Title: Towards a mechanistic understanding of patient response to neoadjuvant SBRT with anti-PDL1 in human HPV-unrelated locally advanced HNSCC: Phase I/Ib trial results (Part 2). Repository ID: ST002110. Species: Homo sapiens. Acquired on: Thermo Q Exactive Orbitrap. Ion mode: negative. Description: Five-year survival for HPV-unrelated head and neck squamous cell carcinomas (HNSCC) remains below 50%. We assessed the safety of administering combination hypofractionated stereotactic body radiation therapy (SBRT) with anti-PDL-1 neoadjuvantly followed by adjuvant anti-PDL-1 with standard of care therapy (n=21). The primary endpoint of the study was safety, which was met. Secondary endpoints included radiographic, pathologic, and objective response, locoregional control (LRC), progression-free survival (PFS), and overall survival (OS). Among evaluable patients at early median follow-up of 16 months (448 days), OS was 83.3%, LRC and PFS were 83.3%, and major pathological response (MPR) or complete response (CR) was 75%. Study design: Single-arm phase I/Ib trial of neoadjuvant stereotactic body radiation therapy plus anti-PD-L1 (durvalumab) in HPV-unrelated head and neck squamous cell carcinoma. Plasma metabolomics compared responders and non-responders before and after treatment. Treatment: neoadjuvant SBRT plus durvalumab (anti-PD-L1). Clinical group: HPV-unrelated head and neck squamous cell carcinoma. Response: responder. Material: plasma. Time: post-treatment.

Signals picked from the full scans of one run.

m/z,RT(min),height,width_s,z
118.003,1.21,2.1e4,29,-
159.030,1.21,9.6e3,24,-
123.030,1.21,8.9e3,48,-
145.014,1.21,7.6e3,6,-
132.019,1.21,1.1e4,50,-
106.003,1.21,5.7e3,10,-
151.014,1.21,4.4e3,6,-
180.040,1.22,6.4e3,41,-
208.960,1.23,1.1e4,39,-
131.045,1.23,1.1e4,53,-
176.046,1.23,7.1e3,44,-
105.959,1.23,6.6e3,25,-
207.945,1.23,4.6e3,5,-
128.009,1.23,4.6e3,6,-
146.995,1.23,4.4e3,3,-
84.008,1.24,8.6e4,54,-
72.992,1.24,7.8e4,54,-
123.019,1.24,3.0e4,53,-
132.029,1.24,1.9e4,50,-
150.888,1.24,1.4e4,39,-
192.927,1.24,1.3e4,7,-
174.946,1.24,7.9e3,35,-
108.027,1.24,6.9e3,42,-
85.064,1.24,6.8e3,16,-
83.012,1.24,5.0e3,13,-
100.014,1.24,4.8e3,8,-
68.994,1.24,4.3e3,8,-
93.008,1.25,6.4e4,54,-
97.003,1.25,4.8e4,51,-
115.013,1.25,2.8e4,52,-
96.019,1.25,1.9e4,51,-
131.035,1.25,1.6e4,12,-
144.029,1.25,7.7e3,47,-
86.006,1.25,7.3e3,19,-
109.998,1.25,6.5e3,42,-
121.014,1.25,6.1e3,9,-
167.056,1.25,6.0e3,32,-
76.011,1.25,5.9e3,12,-
209.067,1.25,5.3e3,3,-
171.076,1.26,4.7e3,10,-
171.946,1.26,3.9e3,4,-
197.042,1.26,2.3e4,16,-
162.030,1.26,7.7e3,44,-
167.045,1.26,7.1e3,23,-
169.047,1.26,6.5e3,16,-
214.072,1.26,5.5e3,11,-
365.003,1.26,5.3e3,5,-
173.117,1.26,5.2e3,10,-
130.094,1.26,4.7e3,9,-
166.993,1.26,4.4e3,5,-
142.086,1.26,3.8e3,4,-
76.002,1.27,1.2e4,52,-
79.016,1.27,7.7e3,13,-
138.889,1.29,5.3e3,18,-
222.976,1.29,4.8e3,6,-
142.899,1.30,5.8e4,50,-
204.063,1.30,9.9e3,16,-
149.034,1.30,8.9e3,47,-
89.924,1.30,7.0e3,29,-
165.041,1.31,3.0e4,19,-
99.924,1.31,1.9e4,56,-
299.802,1.31,1.9e4,51,-
187.097,1.31,1.8e4,6,-
222.955,1.31,1.0e4,48,-
176.949,1.31,9.7e3,47,-
203.022,1.31,5.7e3,3,-
125.023,1.31,5.7e3,6,-
123.007,1.31,5.2e3,7,-
180.077,1.31,4.3e3,4,-
168.077,1.31,4.1e3,4,-
153.029,1.31,1.2e4,37,-
85.998,1.31,1.1e4,21,-
232.975,1.32,5.9e3,10,-
196.061,1.32,5.5e3,9,-
90.008,1.33,6.3e4,43,-
136.014,1.33,1.6e4,45,-
131.035,1.33,1.0e4,5,-
196.905,1.33,5.6e3,21,-
148.014,1.34,5.7e3,20,-
147.044,1.36,2.4e4,15,-
232.059,1.37,2.9e4,16,-
131.035,1.37,1.5e4,3,-
96.031,1.37,4.2e3,8,-
178.050,1.38,3.8e4,8,-
145.014,1.38,6.6e3,5,-
147.019,1.38,5.2e3,4,-
151.014,1.38,5.1e3,4,-
190.050,1.39,1.3e4,14,-
207.077,1.39,1.1e4,9,-
163.025,1.39,5.0e3,4,-
107.024,1.40,1.2e5,52,-
108.019,1.40,8.5e4,52,-
88.002,1.40,6.1e4,41,-
73.039,1.40,4.3e4,42,-
140.985,1.40,4.1e4,48,-
138.030,1.40,3.1e4,51,-
141.029,1.40,3.1e4,42,-
126.030,1.40,2.6e4,50,-
73.015,1.40,2.3e4,43,-
162.933,1.40,1.2e4,36,-
156.040,1.40,1.0e4,48,-
142.025,1.40,1.0e4,40,-
114.029,1.40,9.9e3,47,-
264.836,1.40,8.0e3,31,-
325.818,1.40,7.0e3,34,-
76.011,1.40,6.3e3,13,-
117.044,1.40,6.2e3,4,-
154.050,1.40,5.9e3,31,-
171.076,1.40,5.9e3,5,-
188.905,1.40,5.0e3,8,-
132.945,1.40,4.5e3,5,-
111.019,1.41,8.2e4,51,-
76.986,1.41,5.0e4,36,-
103.002,1.41,4.2e4,38,-
155.001,1.41,3.5e4,63,-
88.986,1.41,3.0e4,36,-
127.013,1.41,2.2e4,57,-
112.003,1.41,1.4e4,51,-
163.839,1.41,1.0e4,19,-
118.013,1.41,9.1e3,40,-
106.013,1.41,9.0e3,38,-
144.040,1.41,8.7e3,36,-
194.056,1.41,7.8e3,40,-
129.017,1.41,7.5e3,11,-
138.889,1.41,6.6e3,14,-
176.969,1.41,6.6e3,39,-
123.038,1.41,6.1e3,44,-
148.039,1.41,5.3e3,11,-
207.105,1.41,5.3e3,7,-
129.988,1.41,5.3e3,4,-
154.086,1.41,4.4e3,4,-
144.044,1.41,9.7e3,19,-
207.945,1.41,5.5e3,4,-
131.035,1.42,1.2e4,4,-
146.995,1.42,5.1e3,7,-
204.980,1.43,3.1e4,6,-
79.016,1.44,5.5e3,10,-
257.925,1.44,5.2e3,10,-
162.019,1.44,4.1e3,4,-
96.031,1.44,4.0e3,4,-
151.025,1.45,4.8e3,10,-
256.959,1.45,4.6e3,6,-
131.035,1.46,1.1e4,3,-
255.087,1.46,9.8e3,4,-
165.931,1.46,5.2e3,7,-
138.055,1.46,4.4e3,6,-
118.898,1.47,1.3e4,25,-
243.909,1.47,9.1e3,39,-
107.925,1.47,7.4e3,29,-
266.834,1.47,7.3e3,45,-
192.022,1.47,6.8e3,7,-
365.003,1.47,6.7e3,5,-
169.122,1.47,6.6e3,8,-
158.938,1.47,6.2e3,13,-
150.001,1.47,5.7e3,12,-
75.027,1.47,5.4e3,23,-
68.994,1.47,4.8e3,7,-
158.045,1.47,4.3e3,3,-
80.964,1.47,3.9e3,3,-
106.003,1.48,5.8e3,5,-
144.019,1.48,5.6e3,5,-
145.014,1.48,5.0e3,4,-
165.055,1.50,3.4e4,5,-
83.995,1.50,3.7e3,5,-
153.091,1.50,3.6e3,5,-
172.993,1.52,5.3e4,4,-
344.999,1.52,1.2e4,20,-
165.836,1.52,9.1e3,18,-
207.945,1.52,4.8e3,7,-
197.807,1.53,1.1e4,8,-
195.810,1.53,9.1e3,7,-
204.943,1.53,5.2e3,12,-
199.097,1.53,4.4e3,5,-
150.001,1.53,4.3e3,7,-
188.905,1.53,4.1e3,3,-
172.993,1.54,6.2e4,3,-
162.055,1.54,5.6e3,13,-
90.970,1.54,5.6e3,10,-
102.063,1.54,4.2e3,7,-
391.021,1.55,4.9e3,6,-
216.853,1.57,5.5e3,3,-
212.978,1.59,5.1e3,5,-
144.019,1.59,4.3e3,4,-
188.985,1.59,6.0e4,6,-
83.012,1.60,5.2e3,18,-
128.009,1.61,6.4e3,23,-
162.019,1.61,4.9e3,5,-
147.019,1.63,4.9e3,5,-
123.979,1.63,4.3e3,5,-
125.034,1.64,9.4e4,53,-
114.018,1.64,6.8e4,55,-
100.003,1.64,6.7e4,54,-
96.008,1.64,6.2e4,53,-
116.034,1.64,6.0e4,42,-
183.925,1.64,5.2e4,42,-
160.976,1.64,4.3e4,16,-
206.861,1.64,3.8e4,42,-
129.029,1.64,3.7e4,51,-
117.018,1.64,2.9e4,13,-
155.045,1.64,2.2e4,54,-
